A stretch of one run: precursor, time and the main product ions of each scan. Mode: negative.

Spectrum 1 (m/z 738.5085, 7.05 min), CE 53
ms2 = {60.9518: 18, 71.0104: 17, 78.9596: 46, 89.1042: 18, 91.9763: 100, 114.9164: 23, 127.8767: 20, 301.1676: 25, 525.7825: 26, 738.5066: 56}

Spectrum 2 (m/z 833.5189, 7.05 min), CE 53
ms2 = {78.9593: 100, 91.9718: 16, 91.9778: 9, 96.9705: 9, 113.0699: 6, 128.0545: 5, 185.9176: 7, 255.2329: 20, 279.2340: 7, 568.1899: 6, 682.9493: 6, 782.7709: 7, 833.5208: 45}

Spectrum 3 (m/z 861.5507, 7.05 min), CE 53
ms2 = {71.0594: 3, 78.9594: 100, 90.8847: 3, 96.9706: 9, 152.9982: 4, 241.0123: 7, 279.2341: 10, 283.2644: 12, 664.2429: 4, 667.4765: 3, 861.5497: 38}

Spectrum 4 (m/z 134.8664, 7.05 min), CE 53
ms2 = {61.4016: 14, 64.2149: 13, 64.3796: 12, 93.0188: 13, 111.6685: 15, 134.8667: 100}

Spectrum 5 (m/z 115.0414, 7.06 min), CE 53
ms2 = {64.5068: 100, 69.7935: 94}

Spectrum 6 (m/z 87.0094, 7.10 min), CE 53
ms2 = {56.4596: 13, 64.8781: 14, 75.2845: 15, 75.9237: 16, 77.1652: 14, 87.0094: 100}

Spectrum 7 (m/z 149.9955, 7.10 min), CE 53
ms2 = {62.0325: 21, 82.1006: 21, 91.9739: 100, 95.8729: 20, 106.0057: 41, 149.9957: 47}

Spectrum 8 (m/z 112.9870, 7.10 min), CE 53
ms2 = {60.1196: 19, 68.9958: 74, 86.5493: 22, 91.9761: 100}

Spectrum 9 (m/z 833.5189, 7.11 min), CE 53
ms2 = {78.9594: 100, 90.9711: 4, 91.9768: 18, 96.9707: 6, 125.8311: 5, 255.2330: 9}

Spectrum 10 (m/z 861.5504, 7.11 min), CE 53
ms2 = {78.9594: 100, 91.9757: 6, 96.9705: 6, 108.0095: 4, 135.1085: 5, 145.0008: 4, 220.7549: 4, 280.2326: 6, 283.2649: 13, 370.3105: 6, 380.3898: 4, 537.0937: 6, 551.6392: 4, 590.2233: 5, 646.4722: 5}

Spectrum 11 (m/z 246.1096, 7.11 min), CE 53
ms2 = {91.9768: 70, 96.9130: 28, 107.0643: 32, 120.8837: 32, 131.0842: 35, 136.0541: 30, 203.1042: 100}

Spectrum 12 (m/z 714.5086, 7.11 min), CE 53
ms2 = {78.9592: 100, 91.9758: 66, 94.8657: 17, 255.2341: 30, 279.2337: 38, 288.7003: 20, 398.2038: 17, 458.3231: 24, 714.5129: 92}

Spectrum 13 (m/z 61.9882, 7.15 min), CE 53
ms2 = {61.9883: 100}

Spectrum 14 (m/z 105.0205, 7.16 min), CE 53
ms2 = {59.0137: 15, 70.0006: 5, 72.9932: 43, 75.0091: 33, 105.0205: 100}

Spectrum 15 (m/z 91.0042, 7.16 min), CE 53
ms2 = {59.1408: 97, 60.2701: 89, 64.0754: 100}

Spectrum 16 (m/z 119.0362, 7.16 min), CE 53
ms2 = {50.0732: 20, 72.9934: 41, 75.0090: 40, 119.0364: 100}

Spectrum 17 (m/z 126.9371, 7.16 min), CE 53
ms2 = {52.3189: 38, 69.0873: 40, 78.7171: 40, 82.9465: 100, 106.0850: 44, 108.1662: 45}

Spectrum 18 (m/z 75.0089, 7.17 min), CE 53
ms2 = {54.1289: 14, 66.1136: 16, 67.3752: 13, 67.4493: 14, 75.0090: 100}

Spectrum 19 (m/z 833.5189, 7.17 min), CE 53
ms2 = {64.9352: 4, 73.0809: 4, 78.9594: 100, 96.9706: 9, 105.8601: 5, 127.1150: 5, 127.1473: 4, 161.0944: 4, 255.2334: 11, 256.2392: 5, 280.2341: 6, 450.1544: 5}

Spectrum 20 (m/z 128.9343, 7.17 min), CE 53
ms2 = {53.7151: 78, 54.0673: 99, 63.4093: 73, 77.8879: 84, 93.4591: 95, 124.6161: 100}

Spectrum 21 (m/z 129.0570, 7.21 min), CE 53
ms2 = {52.0686: 62, 66.9302: 73, 66.9628: 58, 90.1260: 64, 129.0576: 100}

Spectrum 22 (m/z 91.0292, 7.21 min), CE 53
ms2 = {60.5588: 16, 78.7517: 18, 80.9419: 16, 91.0294: 100}

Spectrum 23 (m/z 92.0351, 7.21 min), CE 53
ms2 = {91.5896: 20, 91.9743: 32, 92.0353: 100}

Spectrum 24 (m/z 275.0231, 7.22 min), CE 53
ms2 = {64.0748: 17, 79.9578: 22, 81.0349: 100, 91.9753: 34, 92.0587: 17, 105.0164: 18, 123.0469: 52, 133.0669: 32, 135.0468: 37, 177.0574: 40, 195.0416: 19, 275.0233: 82}

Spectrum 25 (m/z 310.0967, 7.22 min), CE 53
ms2 = {52.0408: 61, 59.0136: 100, 78.1035: 65, 131.1121: 88, 156.9401: 81, 278.2599: 69}

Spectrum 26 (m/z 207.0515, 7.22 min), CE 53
ms2 = {64.9696: 29, 66.8829: 34, 87.0094: 100, 87.8741: 29, 89.9632: 28, 90.0151: 32, 91.9753: 52, 132.0723: 38}

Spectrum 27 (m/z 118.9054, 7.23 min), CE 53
ms2 = {61.9578: 30, 72.9932: 100, 75.0090: 89}

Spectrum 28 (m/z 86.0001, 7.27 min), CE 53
ms2 = {52.0490: 15, 56.2549: 17, 65.3764: 18, 86.0002: 100}

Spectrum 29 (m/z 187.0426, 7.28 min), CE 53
ms2 = {56.9535: 12, 115.0222: 100, 137.0973: 12, 187.0425: 70}

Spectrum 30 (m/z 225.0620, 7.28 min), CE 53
ms2 = {53.0901: 48, 55.1974: 49, 64.5682: 55, 83.3381: 49, 91.9744: 100, 92.0284: 55, 148.5009: 63, 193.0116: 66}

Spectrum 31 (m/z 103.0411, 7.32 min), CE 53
ms2 = {57.0343: 62, 59.0137: 96, 73.0296: 49, 91.9741: 100, 103.0414: 74}

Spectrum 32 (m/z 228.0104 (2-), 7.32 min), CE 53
ms2 = {53.0814: 13, 79.9577: 100, 118.1383: 16, 131.2762: 16, 145.0680: 19, 149.6460: 17, 177.7337: 16, 195.3536: 16, 207.0899: 15, 231.3822: 16, 253.5279: 16, 269.0135: 22, 392.6083: 18, 396.3035: 15}

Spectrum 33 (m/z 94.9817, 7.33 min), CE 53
ms2 = {62.6925: 4, 79.9576: 100, 91.9728: 4, 94.9815: 81}

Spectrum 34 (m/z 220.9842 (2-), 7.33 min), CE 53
ms2 = {59.4347: 29, 64.4391: 30, 64.8916: 27, 74.1143: 30, 79.9578: 100, 85.4473: 28, 88.9407: 30, 149.0040: 32, 166.8007: 39, 173.4948: 46, 181.0076: 42, 195.3993: 34, 201.4704: 32}

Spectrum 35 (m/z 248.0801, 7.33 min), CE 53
ms2 = {79.9578: 100, 108.0232: 19, 184.0028: 82, 235.2797: 18, 248.0806: 48}

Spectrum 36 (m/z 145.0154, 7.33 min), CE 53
ms2 = {56.0961: 68, 56.4743: 77, 57.8104: 100, 58.7284: 82, 61.7022: 87, 91.3368: 90, 108.6455: 86, 126.4621: 92, 130.6105: 94}

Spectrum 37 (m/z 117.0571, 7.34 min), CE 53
ms2 = {71.0502: 36, 73.0297: 100, 90.9275: 27, 99.9265: 84, 117.0572: 48}

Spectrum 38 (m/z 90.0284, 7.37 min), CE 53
ms2 = {64.9696: 4, 71.0584: 3, 74.3642: 3, 80.3056: 3, 90.0285: 100}

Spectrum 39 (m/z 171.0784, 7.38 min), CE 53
ms2 = {56.2312: 18, 58.0297: 100, 69.0347: 48, 109.4786: 19, 127.0897: 25}

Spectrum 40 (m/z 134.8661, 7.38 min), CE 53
ms2 = {51.9324: 9, 54.0396: 11, 91.9750: 20, 131.0620: 15, 134.8667: 100}

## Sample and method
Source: Rattus norvegicus
MS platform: Thermo Q Exactive Orbitrap
Sample: material: serum; health: chronic social isolation (depression model); time: 3 weeks treatment; dose: 15 mg/kg/day; treatment: fluoxetine; chromatography: HILIC; SeQuant ZIC-HILIC (150 x 2.1mm,5um)
Project: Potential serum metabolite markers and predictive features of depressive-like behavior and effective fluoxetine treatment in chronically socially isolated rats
